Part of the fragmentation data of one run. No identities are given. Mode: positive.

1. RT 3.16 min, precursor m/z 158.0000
mz:78.997 ab:7; mz:97.008 ab:44; mz:106.992 ab:37;
mz:120.024 ab:1; mz:125.003 ab:100; mz:130.008 ab:1;
mz:148.019 ab:3; mz:158.003 ab:2

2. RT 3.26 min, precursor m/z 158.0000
mz:78.997 ab:7; mz:81.070 ab:2; mz:95.086 ab:2;
mz:97.008 ab:44; mz:106.992 ab:37; mz:120.023 ab:1;
mz:125.003 ab:100; mz:130.008 ab:2; mz:140.053 ab:8;
mz:140.107 ab:1; mz:148.019 ab:3; mz:158.003 ab:2

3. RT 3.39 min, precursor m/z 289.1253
mz:95.049 ab:5; mz:101.060 ab:4; mz:109.065 ab:4;
mz:119.086 ab:4; mz:121.101 ab:4; mz:123.081 ab:4;
mz:147.081 ab:4; mz:151.075 ab:3; mz:167.070 ab:3;
mz:185.082 ab:3; mz:253.107 ab:5; mz:257.126 ab:4;
mz:271.105 ab:4; mz:289.123 ab:100

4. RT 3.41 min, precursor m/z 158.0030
mz:78.997 ab:6; mz:97.008 ab:44; mz:106.992 ab:36;
mz:120.024 ab:1; mz:125.003 ab:100; mz:130.008 ab:1;
mz:148.018 ab:3; mz:158.003 ab:2

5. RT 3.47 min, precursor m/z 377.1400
mz:109.064 ab:3; mz:122.071 ab:3; mz:167.092 ab:6;
mz:215.125 ab:6; mz:225.127 ab:2; mz:261.130 ab:3;
mz:313.108 ab:4; mz:313.144 ab:2; mz:319.136 ab:30;
mz:331.119 ab:5; mz:345.147 ab:3; mz:359.112 ab:7;
mz:359.154 ab:3; mz:377.138 ab:100

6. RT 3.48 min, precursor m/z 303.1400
mz:97.065 ab:1; mz:123.081 ab:1; mz:153.055 ab:1;
mz:217.105 ab:32; mz:245.100 ab:13; mz:257.154 ab:1;
mz:271.108 ab:1; mz:285.087 ab:2; mz:303.141 ab:100

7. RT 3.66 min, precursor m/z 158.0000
mz:78.997 ab:6; mz:97.008 ab:42; mz:106.992 ab:35;
mz:120.024 ab:1; mz:125.003 ab:100; mz:130.008 ab:2;
mz:148.019 ab:3; mz:158.003 ab:2

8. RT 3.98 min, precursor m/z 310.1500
mz:124.076 ab:3; mz:206.191 ab:1; mz:246.114 ab:1;
mz:248.127 ab:1; mz:250.107 ab:1; mz:250.130 ab:2;
mz:264.088 ab:1; mz:264.123 ab:1; mz:292.083 ab:1;
mz:292.119 ab:3; mz:292.156 ab:1; mz:292.191 ab:3;
mz:293.149 ab:11; mz:310.151 ab:100

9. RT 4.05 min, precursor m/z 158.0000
mz:78.997 ab:7; mz:97.008 ab:44; mz:106.992 ab:35;
mz:120.024 ab:1; mz:125.003 ab:100; mz:130.008 ab:2;
mz:148.019 ab:3; mz:158.003 ab:2

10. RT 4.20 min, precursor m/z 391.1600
mz:113.060 ab:1; mz:149.024 ab:48; mz:167.034 ab:4;
mz:197.133 ab:1; mz:225.127 ab:1; mz:246.957 ab:1;
mz:253.124 ab:1; mz:281.118 ab:1; mz:299.127 ab:1;
mz:333.152 ab:27; mz:345.133 ab:1; mz:373.128 ab:5;
mz:373.169 ab:2; mz:391.157 ab:100

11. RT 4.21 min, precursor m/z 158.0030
mz:78.997 ab:7; mz:97.008 ab:44; mz:106.992 ab:37;
mz:120.024 ab:1; mz:125.003 ab:100; mz:130.008 ab:2;
mz:148.019 ab:3; mz:158.003 ab:2

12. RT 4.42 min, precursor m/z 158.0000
mz:78.997 ab:6; mz:97.008 ab:46; mz:106.992 ab:37;
mz:120.024 ab:1; mz:125.003 ab:100; mz:130.008 ab:2;
mz:140.079 ab:2; mz:148.018 ab:3; mz:158.003 ab:2

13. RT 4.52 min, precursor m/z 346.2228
mz:81.070 ab:3; mz:87.044 ab:4; mz:95.085 ab:3;
mz:102.055 ab:43; mz:109.065 ab:4; mz:120.066 ab:16;
mz:131.086 ab:3; mz:139.075 ab:2; mz:146.073 ab:5;
mz:283.119 ab:2; mz:311.112 ab:5; mz:311.148 ab:3;
mz:328.214 ab:11; mz:346.227 ab:100

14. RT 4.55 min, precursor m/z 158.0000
mz:78.997 ab:6; mz:97.008 ab:45; mz:102.033 ab:2;
mz:106.992 ab:36; mz:111.038 ab:2; mz:115.041 ab:1;
mz:120.024 ab:1; mz:124.046 ab:4; mz:125.003 ab:100;
mz:130.008 ab:1; mz:133.051 ab:1; mz:148.019 ab:3;
mz:158.003 ab:1

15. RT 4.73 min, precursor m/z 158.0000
mz:78.997 ab:7; mz:97.008 ab:45; mz:106.992 ab:35;
mz:120.024 ab:1; mz:125.003 ab:100; mz:130.008 ab:2;
mz:148.019 ab:3; mz:158.003 ab:2

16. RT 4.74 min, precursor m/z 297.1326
mz:109.065 ab:13; mz:123.081 ab:15; mz:149.096 ab:12;
mz:167.107 ab:14; mz:173.096 ab:14; mz:191.106 ab:16;
mz:201.091 ab:13; mz:205.122 ab:15; mz:219.101 ab:24;
mz:233.117 ab:14; mz:251.127 ab:18; mz:261.112 ab:16;
mz:279.122 ab:23; mz:297.131 ab:100

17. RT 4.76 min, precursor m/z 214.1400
mz:136.112 ab:27; mz:149.941 ab:7; mz:164.107 ab:100;
mz:196.133 ab:86

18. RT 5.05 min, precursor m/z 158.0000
mz:78.997 ab:6; mz:97.008 ab:45; mz:106.992 ab:36;
mz:120.024 ab:1; mz:125.003 ab:100; mz:130.008 ab:1;
mz:148.019 ab:3; mz:158.004 ab:2

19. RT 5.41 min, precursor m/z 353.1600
mz:109.065 ab:11; mz:119.086 ab:11; mz:141.091 ab:21;
mz:175.112 ab:10; mz:215.107 ab:10; mz:229.123 ab:9;
mz:243.139 ab:15; mz:249.110 ab:10; mz:252.132 ab:12;
mz:289.144 ab:22; mz:307.154 ab:14; mz:317.138 ab:19;
mz:335.149 ab:26; mz:353.158 ab:100

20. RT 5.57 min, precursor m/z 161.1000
mz:91.054 ab:2; mz:105.070 ab:3; mz:118.041 ab:1;
mz:119.086 ab:5; mz:127.041 ab:3; mz:128.062 ab:1;
mz:133.065 ab:90; mz:133.101 ab:1; mz:136.046 ab:15;
mz:138.034 ab:9; mz:143.086 ab:2; mz:145.052 ab:4;
mz:145.065 ab:2; mz:161.096 ab:100

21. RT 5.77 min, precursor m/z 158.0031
mz:78.997 ab:7; mz:97.008 ab:43; mz:106.992 ab:36;
mz:120.024 ab:2; mz:125.003 ab:100; mz:130.009 ab:3;
mz:148.019 ab:3; mz:158.003 ab:2

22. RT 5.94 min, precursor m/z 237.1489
mz:107.085 ab:11; mz:133.101 ab:17; mz:135.080 ab:11;
mz:149.097 ab:11; mz:159.117 ab:13; mz:161.096 ab:15;
mz:173.133 ab:16; mz:177.091 ab:11; mz:177.127 ab:25;
mz:179.107 ab:15; mz:191.107 ab:12; mz:191.143 ab:14;
mz:219.138 ab:35; mz:237.147 ab:100

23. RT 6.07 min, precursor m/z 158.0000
mz:78.997 ab:6; mz:97.008 ab:44; mz:106.992 ab:37;
mz:120.024 ab:1; mz:125.003 ab:100; mz:130.008 ab:2;
mz:148.019 ab:4; mz:158.003 ab:2

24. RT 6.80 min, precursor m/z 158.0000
mz:78.997 ab:6; mz:97.008 ab:43; mz:106.992 ab:34;
mz:120.024 ab:2; mz:125.003 ab:100; mz:130.008 ab:2;
mz:148.019 ab:4; mz:158.003 ab:1

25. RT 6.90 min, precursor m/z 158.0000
mz:78.997 ab:7; mz:97.008 ab:45; mz:106.992 ab:37;
mz:120.024 ab:1; mz:125.003 ab:100; mz:130.008 ab:2;
mz:148.019 ab:3; mz:158.003 ab:2

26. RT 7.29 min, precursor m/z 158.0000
mz:78.997 ab:6; mz:97.008 ab:45; mz:106.992 ab:38;
mz:120.024 ab:1; mz:125.003 ab:100; mz:130.008 ab:2;
mz:148.019 ab:4; mz:158.003 ab:2

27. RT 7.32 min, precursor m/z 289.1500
mz:109.101 ab:3; mz:145.102 ab:3; mz:200.094 ab:3;
mz:212.107 ab:11; mz:226.180 ab:29; mz:228.089 ab:28;
mz:229.099 ab:17; mz:229.135 ab:31; mz:229.157 ab:3;
mz:242.105 ab:37; mz:243.138 ab:3; mz:257.129 ab:100;
mz:271.134 ab:3; mz:271.170 ab:6

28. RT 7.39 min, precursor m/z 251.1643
mz:81.070 ab:15; mz:121.101 ab:16; mz:123.080 ab:18;
mz:131.086 ab:15; mz:145.101 ab:21; mz:147.117 ab:15;
mz:159.117 ab:15; mz:173.133 ab:38; mz:191.143 ab:23;
mz:205.123 ab:16; mz:219.139 ab:51; mz:233.118 ab:15;
mz:233.154 ab:26; mz:251.163 ab:100

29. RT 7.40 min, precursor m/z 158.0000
mz:78.997 ab:7; mz:97.008 ab:45; mz:106.992 ab:36;
mz:120.024 ab:2; mz:125.003 ab:100; mz:130.008 ab:2;
mz:148.019 ab:4; mz:158.003 ab:2

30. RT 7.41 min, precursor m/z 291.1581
mz:79.054 ab:13; mz:81.070 ab:10; mz:91.054 ab:11;
mz:93.070 ab:10; mz:105.070 ab:9; mz:107.086 ab:11;
mz:117.070 ab:8; mz:129.070 ab:9; mz:131.086 ab:11;
mz:157.102 ab:12; mz:157.123 ab:13; mz:209.133 ab:12;
mz:273.147 ab:9; mz:291.157 ab:100

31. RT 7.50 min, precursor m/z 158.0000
mz:78.997 ab:7; mz:97.008 ab:44; mz:106.992 ab:36;
mz:120.024 ab:2; mz:125.003 ab:100; mz:130.008 ab:2;
mz:148.019 ab:4; mz:158.003 ab:2

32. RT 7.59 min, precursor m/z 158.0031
mz:78.997 ab:6; mz:97.008 ab:44; mz:106.992 ab:36;
mz:120.024 ab:1; mz:125.003 ab:100; mz:130.008 ab:2;
mz:148.019 ab:3; mz:158.003 ab:2

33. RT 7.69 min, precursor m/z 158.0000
mz:78.997 ab:6; mz:97.008 ab:44; mz:106.992 ab:37;
mz:120.024 ab:2; mz:125.003 ab:100; mz:130.008 ab:2;
mz:148.019 ab:4; mz:158.003 ab:2

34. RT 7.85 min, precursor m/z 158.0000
mz:78.997 ab:6; mz:97.008 ab:46; mz:106.992 ab:36;
mz:120.024 ab:2; mz:125.003 ab:100; mz:130.008 ab:2;
mz:148.019 ab:4; mz:158.003 ab:2

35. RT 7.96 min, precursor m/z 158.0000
mz:78.997 ab:7; mz:97.008 ab:47; mz:106.992 ab:37;
mz:120.024 ab:2; mz:125.003 ab:100; mz:130.008 ab:2;
mz:148.019 ab:4; mz:158.003 ab:2

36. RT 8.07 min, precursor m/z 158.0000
mz:78.997 ab:2; mz:97.008 ab:13; mz:102.091 ab:100;
mz:106.992 ab:11; mz:116.107 ab:3; mz:125.003 ab:29;
mz:148.019 ab:1

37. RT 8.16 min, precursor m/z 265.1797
mz:105.070 ab:23; mz:131.086 ab:34; mz:133.101 ab:42;
mz:157.102 ab:27; mz:173.133 ab:60; mz:175.112 ab:30;
mz:191.144 ab:25; mz:205.123 ab:25; mz:205.159 ab:61;
mz:219.138 ab:42; mz:233.154 ab:35; mz:247.133 ab:32;
mz:247.170 ab:28; mz:265.179 ab:100

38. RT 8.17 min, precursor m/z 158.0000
mz:78.997 ab:7; mz:97.008 ab:45; mz:102.091 ab:16;
mz:106.992 ab:35; mz:120.024 ab:2; mz:125.003 ab:100;
mz:130.008 ab:3; mz:148.019 ab:4; mz:158.003 ab:1

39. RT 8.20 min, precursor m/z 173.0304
mz:90.903 ab:1; mz:97.008 ab:2; mz:99.003 ab:11;
mz:104.008 ab:1; mz:122.019 ab:60; mz:132.004 ab:19;
mz:145.036 ab:2; mz:149.941 ab:3; mz:150.014 ab:100;
mz:173.030 ab:4

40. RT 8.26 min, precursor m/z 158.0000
mz:78.997 ab:6; mz:97.008 ab:43; mz:102.092 ab:7;
mz:106.992 ab:35; mz:120.024 ab:1; mz:125.003 ab:100;
mz:130.008 ab:2; mz:148.019 ab:4; mz:158.003 ab:2

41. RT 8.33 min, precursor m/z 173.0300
mz:90.903 ab:1; mz:97.008 ab:3; mz:99.003 ab:12;
mz:104.009 ab:1; mz:116.107 ab:1; mz:117.111 ab:1;
mz:122.019 ab:63; mz:131.163 ab:2; mz:132.004 ab:20;
mz:145.035 ab:3; mz:149.941 ab:3; mz:150.014 ab:100;
mz:173.030 ab:4

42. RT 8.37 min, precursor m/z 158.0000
mz:78.997 ab:7; mz:97.008 ab:44; mz:102.092 ab:5;
mz:106.992 ab:36; mz:120.024 ab:2; mz:125.003 ab:100;
mz:130.008 ab:2; mz:148.019 ab:4; mz:158.003 ab:2

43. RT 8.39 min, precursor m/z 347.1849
mz:93.070 ab:11; mz:109.101 ab:20; mz:121.065 ab:14;
mz:121.101 ab:7; mz:123.081 ab:8; mz:131.086 ab:6;
mz:133.101 ab:6; mz:149.096 ab:8; mz:151.076 ab:6;
mz:179.106 ab:7; mz:183.117 ab:6; mz:289.142 ab:6;
mz:329.174 ab:8; mz:347.184 ab:100

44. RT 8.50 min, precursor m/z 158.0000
mz:78.997 ab:6; mz:97.008 ab:45; mz:102.091 ab:3;
mz:106.992 ab:36; mz:120.024 ab:2; mz:125.003 ab:100;
mz:130.008 ab:3; mz:148.019 ab:4; mz:158.003 ab:2

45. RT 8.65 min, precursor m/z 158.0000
mz:78.997 ab:6; mz:97.008 ab:43; mz:102.091 ab:2;
mz:106.992 ab:35; mz:120.024 ab:2; mz:125.003 ab:100;
mz:130.008 ab:2; mz:148.019 ab:4; mz:158.003 ab:2

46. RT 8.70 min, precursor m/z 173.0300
mz:97.008 ab:3; mz:99.003 ab:10; mz:104.009 ab:2;
mz:122.019 ab:64; mz:132.004 ab:18; mz:145.036 ab:2;
mz:149.940 ab:3; mz:150.014 ab:100; mz:173.030 ab:4

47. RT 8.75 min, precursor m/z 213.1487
mz:83.086 ab:9; mz:88.076 ab:12; mz:107.086 ab:7;
mz:109.065 ab:7; mz:109.101 ab:6; mz:111.081 ab:7;
mz:121.101 ab:7; mz:127.076 ab:100; mz:129.048 ab:11;
mz:135.117 ab:15; mz:139.075 ab:13; mz:145.043 ab:15;
mz:195.139 ab:61; mz:197.111 ab:6

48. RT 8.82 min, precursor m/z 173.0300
mz:97.008 ab:2; mz:99.003 ab:12; mz:104.009 ab:1;
mz:122.019 ab:62; mz:132.004 ab:19; mz:145.036 ab:3;
mz:149.941 ab:3; mz:150.014 ab:100; mz:173.031 ab:4

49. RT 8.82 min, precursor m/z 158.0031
mz:78.997 ab:7; mz:97.008 ab:44; mz:102.091 ab:2;
mz:106.992 ab:38; mz:120.024 ab:2; mz:125.003 ab:100;
mz:130.008 ab:3; mz:148.019 ab:5; mz:158.003 ab:2

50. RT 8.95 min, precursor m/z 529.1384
mz:84.960 ab:5; mz:197.012 ab:3; mz:207.033 ab:3;
mz:225.044 ab:29; mz:243.054 ab:12; mz:251.023 ab:25;
mz:269.033 ab:52; mz:287.045 ab:1; mz:307.049 ab:100;
mz:325.060 ab:73; mz:348.076 ab:5

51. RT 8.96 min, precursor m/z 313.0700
mz:105.034 ab:4; mz:107.086 ab:2; mz:121.102 ab:2;
mz:123.081 ab:8; mz:149.024 ab:100; mz:177.055 ab:48;
mz:187.035 ab:7; mz:203.030 ab:2; mz:213.051 ab:3;
mz:245.078 ab:2; mz:249.080 ab:5; mz:257.004 ab:34;
mz:257.038 ab:12; mz:313.066 ab:16

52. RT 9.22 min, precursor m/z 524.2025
mz:201.151 ab:1; mz:214.159 ab:11; mz:216.176 ab:1;
mz:228.175 ab:2; mz:229.183 ab:18; mz:242.191 ab:1;
mz:256.206 ab:9; mz:270.222 ab:1; mz:338.285 ab:1;
mz:382.275 ab:1; mz:396.291 ab:1; mz:524.203 ab:100

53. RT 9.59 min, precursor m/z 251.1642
mz:107.086 ab:9; mz:123.081 ab:28; mz:131.086 ab:11;
mz:133.102 ab:9; mz:145.101 ab:18; mz:147.117 ab:13;
mz:149.024 ab:11; mz:159.117 ab:11; mz:173.133 ab:52;
mz:187.149 ab:9; mz:191.144 ab:20; mz:219.138 ab:100;
mz:233.154 ab:11; mz:251.163 ab:69

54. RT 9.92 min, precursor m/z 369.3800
mz:85.102 ab:1; mz:86.097 ab:3; mz:95.086 ab:2;
mz:97.101 ab:1; mz:109.101 ab:2; mz:324.326 ab:100;
mz:333.204 ab:2; mz:337.178 ab:2; mz:369.384 ab:64

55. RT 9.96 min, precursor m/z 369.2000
mz:85.101 ab:1; mz:86.097 ab:3; mz:95.086 ab:2;
mz:109.101 ab:1; mz:123.080 ab:2; mz:123.118 ab:1;
mz:311.126 ab:1; mz:324.326 ab:100; mz:333.204 ab:3;
mz:337.173 ab:2; mz:369.205 ab:23

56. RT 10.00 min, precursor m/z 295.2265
mz:85.029 ab:26; mz:95.086 ab:35; mz:107.086 ab:27;
mz:109.101 ab:37; mz:121.101 ab:37; mz:123.081 ab:33;
mz:133.101 ab:26; mz:137.060 ab:33; mz:137.096 ab:25;
mz:191.180 ab:25; mz:193.121 ab:34; mz:277.180 ab:33;
mz:277.216 ab:89; mz:295.225 ab:100

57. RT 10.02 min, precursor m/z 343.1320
mz:79.054 ab:1; mz:81.070 ab:1; mz:83.086 ab:1;
mz:93.070 ab:1; mz:95.086 ab:2; mz:97.065 ab:1;
mz:105.034 ab:2; mz:109.102 ab:2; mz:133.065 ab:2;
mz:143.086 ab:1; mz:145.101 ab:1; mz:282.279 ab:33;
mz:326.305 ab:5; mz:343.132 ab:100

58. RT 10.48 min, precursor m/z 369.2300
mz:86.095 ab:2; mz:95.084 ab:2; mz:109.099 ab:1;
mz:121.099 ab:1; mz:123.078 ab:2; mz:324.326 ab:100;
mz:369.226 ab:41

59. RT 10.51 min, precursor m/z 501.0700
mz:80.948 ab:7; mz:81.070 ab:1; mz:95.085 ab:1;
mz:109.101 ab:1; mz:123.081 ab:1; mz:229.177 ab:1;
mz:241.937 ab:1; mz:293.209 ab:6; mz:315.191 ab:34;
mz:337.178 ab:100; mz:339.194 ab:21; mz:373.239 ab:2;
mz:467.310 ab:1

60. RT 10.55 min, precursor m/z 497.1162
mz:91.055 ab:2; mz:93.070 ab:2; mz:95.086 ab:3;
mz:105.070 ab:1; mz:121.102 ab:1; mz:123.081 ab:4;
mz:159.117 ab:2; mz:252.184 ab:2; mz:357.148 ab:28;
mz:369.204 ab:100; mz:371.164 ab:3; mz:442.082 ab:1;
mz:463.279 ab:8; mz:497.122 ab:1

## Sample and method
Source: Pseudo-nitzschia multiseries
Acquired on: Q-Exactive
Preparation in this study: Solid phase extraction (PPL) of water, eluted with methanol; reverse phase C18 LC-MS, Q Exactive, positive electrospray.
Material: culture dissolved organic matter
Extract: filtered (DOM)
Title: Pseudonitzschia Metabolomes
